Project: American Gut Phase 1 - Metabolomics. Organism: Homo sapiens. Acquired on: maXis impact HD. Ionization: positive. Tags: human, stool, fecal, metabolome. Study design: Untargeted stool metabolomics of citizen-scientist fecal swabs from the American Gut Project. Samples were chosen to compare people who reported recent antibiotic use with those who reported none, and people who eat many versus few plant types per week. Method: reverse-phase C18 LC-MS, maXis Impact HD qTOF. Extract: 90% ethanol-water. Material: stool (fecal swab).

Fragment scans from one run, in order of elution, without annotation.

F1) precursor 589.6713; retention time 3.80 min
87.042	17
89.058	100
133.084	92
177.111	41
221.140	11
239.149	9
343.166	31
344.168	17
349.183	11
393.208	18
437.237	15
481.260	18
525.288	26
569.315	19
576.996	10
582.670	12
583.992	15
584.329	28

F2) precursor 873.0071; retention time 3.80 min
87.043	15
89.058	46
133.084	51
177.110	33
265.166	10
393.210	12
437.232	10
481.264	21
525.288	17
569.316	20
613.352	17
862.013	28
862.508	21
864.492	22
865.001	12
870.526	47
871.031	49
873.005	100

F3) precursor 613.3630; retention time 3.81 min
87.043	21
89.058	100
131.070	9
133.084	78
134.087	7
155.068	9
177.112	40
221.137	11
283.173	8
371.223	7
415.250	10
459.278	7
481.259	14
525.288	9
547.324	7
569.314	9
589.315	7
611.323	9

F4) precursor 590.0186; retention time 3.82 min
87.042	28
89.058	99
133.084	100
134.086	9
177.110	49
221.136	11
261.128	12
283.176	11
305.156	12
343.164	55
344.170	28
371.229	11
393.208	22
437.236	16
481.262	23
525.288	20
569.317	25
583.994	18

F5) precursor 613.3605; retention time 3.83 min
87.043	16
89.058	88
131.071	8
133.085	100
175.093	13
177.110	34
221.139	10
239.145	7
283.174	13
327.202	9
349.184	8
371.225	7
415.255	8
459.281	10
481.258	12
525.288	10
606.345	8
611.341	10

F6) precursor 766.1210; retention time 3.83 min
89.058	93
90.061	11
133.085	100
175.096	13
177.111	77
221.136	12
239.149	13
265.165	12
283.173	34
327.203	32
353.217	15
371.225	28
415.255	24
416.261	12
459.280	18
525.288	15
547.336	11
764.094	11

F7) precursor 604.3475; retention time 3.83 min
87.043	15
89.059	75
133.084	100
177.111	48
221.137	11
239.146	8
305.158	11
349.180	11
437.237	14
438.242	8
481.261	21
503.307	9
525.289	23
569.309	15
597.000	8
597.358	11
598.664	19
599.003	9

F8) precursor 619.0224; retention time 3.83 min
89.058	100
133.084	81
177.110	45
245.935	18
305.156	16
331.953	20
349.183	19
393.210	18
393.968	20
475.991	19
481.263	35
525.288	29
540.005	64
558.017	15
569.314	20
613.346	36
613.679	24
614.347	20

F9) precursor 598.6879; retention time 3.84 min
87.043	21
89.058	91
90.063	6
131.069	7
133.084	100
134.086	6
177.111	57
221.136	15
239.148	8
283.173	9
327.200	9
371.225	7
415.250	9
459.282	8
503.306	9
525.292	6
595.332	13
596.334	8

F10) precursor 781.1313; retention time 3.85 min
87.043	15
89.059	62
131.069	10
133.085	100
177.112	39
221.137	15
239.144	15
283.174	13
305.159	18
327.200	26
349.182	9
371.231	18
415.253	14
419.232	8
437.241	14
459.274	17
481.259	13
525.293	10

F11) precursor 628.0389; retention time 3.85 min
87.042	18
89.058	100
133.085	100
155.069	8
177.111	49
221.136	19
327.201	9
393.199	12
415.252	13
437.231	8
459.277	8
463.256	7
481.257	17
503.309	9
525.289	10
569.317	16
613.341	11
626.365	7

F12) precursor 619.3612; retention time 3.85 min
89.058	93
133.085	100
177.110	48
274.931	17
289.940	17
331.950	24
413.976	22
415.970	18
437.230	18
475.989	27
477.988	24
481.259	26
525.286	28
540.003	58
558.019	20
569.314	21
613.345	23
613.683	21

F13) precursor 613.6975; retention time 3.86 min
87.044	8
89.058	71
131.068	6
133.084	100
134.089	10
175.094	9
177.111	43
221.137	16
239.147	6
327.201	8
371.226	6
415.252	11
459.280	5
481.259	6
503.306	5
525.289	6
547.330	6
611.337	6

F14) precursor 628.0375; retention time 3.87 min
87.043	25
89.058	100
113.057	7
131.069	11
133.084	97
175.096	10
177.111	40
221.137	17
283.172	8
327.203	10
371.225	12
437.236	10
503.313	10
525.287	15
547.334	8
569.311	12
613.337	8
626.009	10

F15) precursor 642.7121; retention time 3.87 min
87.043	24
89.058	88
131.070	9
133.084	100
177.111	44
195.121	9
199.096	8
199.124	9
327.197	11
415.257	8
481.259	16
525.288	24
547.328	8
569.319	8
613.343	13
635.696	10
639.375	10
641.041	14

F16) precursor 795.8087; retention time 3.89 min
89.057	74
133.085	100
175.095	10
177.109	70
193.049	16
221.142	10
237.068	9
239.146	27
309.189	10
327.203	22
371.227	20
388.252	13
393.208	14
415.257	28
459.276	10
481.254	9
503.305	27
569.320	10

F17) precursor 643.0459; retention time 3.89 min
87.042	24
89.059	86
131.068	14
133.084	100
177.109	44
219.119	8
239.145	10
349.189	8
371.231	8
415.255	9
437.241	12
481.258	13
525.286	12
569.316	13
570.322	8
639.370	10
640.365	11
640.699	8

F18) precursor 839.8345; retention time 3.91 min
87.042	13
89.059	73
133.084	100
175.094	13
177.111	49
221.139	16
265.165	13
283.176	12
309.189	11
327.204	11
371.231	21
415.252	30
437.234	16
459.278	23
481.258	10
503.307	13
525.286	9
837.451	10

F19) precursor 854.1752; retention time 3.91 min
87.042	15
89.059	52
133.084	100
177.109	31
221.136	16
283.171	19
327.201	23
349.179	12
371.229	21
415.254	23
437.234	24
459.281	13
481.262	13
503.309	11
525.287	20
569.316	13
850.412	12
852.479	14

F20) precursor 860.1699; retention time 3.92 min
87.043	31
89.058	100
133.085	80
177.109	64
283.184	19
305.160	23
327.202	24
349.180	19
393.213	36
437.241	35
459.284	34
481.263	67
525.289	54
569.316	22
613.341	41
701.404	22
858.189	31
858.488	20

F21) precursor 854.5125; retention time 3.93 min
87.044	20
89.058	81
133.084	100
177.111	59
221.136	15
283.171	21
309.187	12
327.201	34
371.228	36
393.206	12
415.254	40
437.231	16
459.283	30
481.266	13
503.301	20
525.287	16
569.313	18
591.355	12

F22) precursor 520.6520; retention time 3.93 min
80.054	14
87.042	19
89.058	85
102.066	19
111.073	8
115.078	10
124.080	29
133.084	100
134.090	13
146.092	26
155.099	25
166.088	9
168.105	21
177.110	59
199.126	22
221.136	26
353.220	10
503.294	8

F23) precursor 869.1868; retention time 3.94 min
87.042	11
89.058	63
133.085	100
177.111	69
221.138	14
265.165	12
283.175	13
327.200	21
353.210	13
371.225	26
393.201	13
415.254	22
437.235	12
459.282	17
481.260	21
503.304	19
525.293	15
547.332	17

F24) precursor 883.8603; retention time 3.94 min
87.043	28
89.058	43
133.084	100
177.111	51
221.137	19
283.177	13
309.189	15
327.199	16
349.181	14
371.221	21
415.250	27
437.240	20
459.278	35
481.268	14
503.302	16
525.282	18
569.312	24
613.344	16

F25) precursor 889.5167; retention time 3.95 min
87.043	23
89.058	77
133.084	100
175.098	28
177.109	50
221.140	43
237.074	25
305.156	24
349.183	38
371.227	22
415.249	27
437.235	48
459.283	26
481.259	61
525.284	61
569.315	36
887.533	35
887.869	47

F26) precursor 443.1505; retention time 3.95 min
77.059	4
114.037	4
115.054	14
143.080	100
144.081	9
160.045	7
175.086	4
193.046	5
291.129	6
300.234	5
301.185	4
304.124	5
324.132	12
325.139	8
370.129	4
437.169	9

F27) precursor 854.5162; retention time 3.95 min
87.043	26
89.058	100
131.067	24
133.083	71
155.068	21
177.110	76
221.136	21
283.178	21
309.186	25
371.224	28
393.206	23
415.258	18
437.236	21
459.282	28
481.259	21
503.309	26
657.365	22
852.821	21

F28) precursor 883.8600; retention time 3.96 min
87.044	13
89.058	62
131.067	12
133.085	100
177.111	63
221.137	12
239.147	15
283.173	20
327.202	21
349.186	13
371.226	12
415.252	28
437.237	13
441.263	14
459.279	25
547.332	14
613.335	13
882.168	13

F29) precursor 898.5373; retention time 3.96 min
87.044	26
89.058	93
113.058	15
133.085	100
177.111	47
178.116	15
239.149	17
265.166	19
283.170	17
371.223	28
415.255	30
459.280	26
481.263	27
503.309	24
525.292	37
547.324	21
657.367	16
894.439	16

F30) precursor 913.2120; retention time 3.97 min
89.059	52
90.063	16
131.070	18
133.085	100
177.110	57
221.137	16
283.177	19
309.188	20
327.202	33
371.224	17
415.256	35
437.242	17
459.283	34
481.262	14
503.304	32
569.320	21
613.341	14
911.458	14
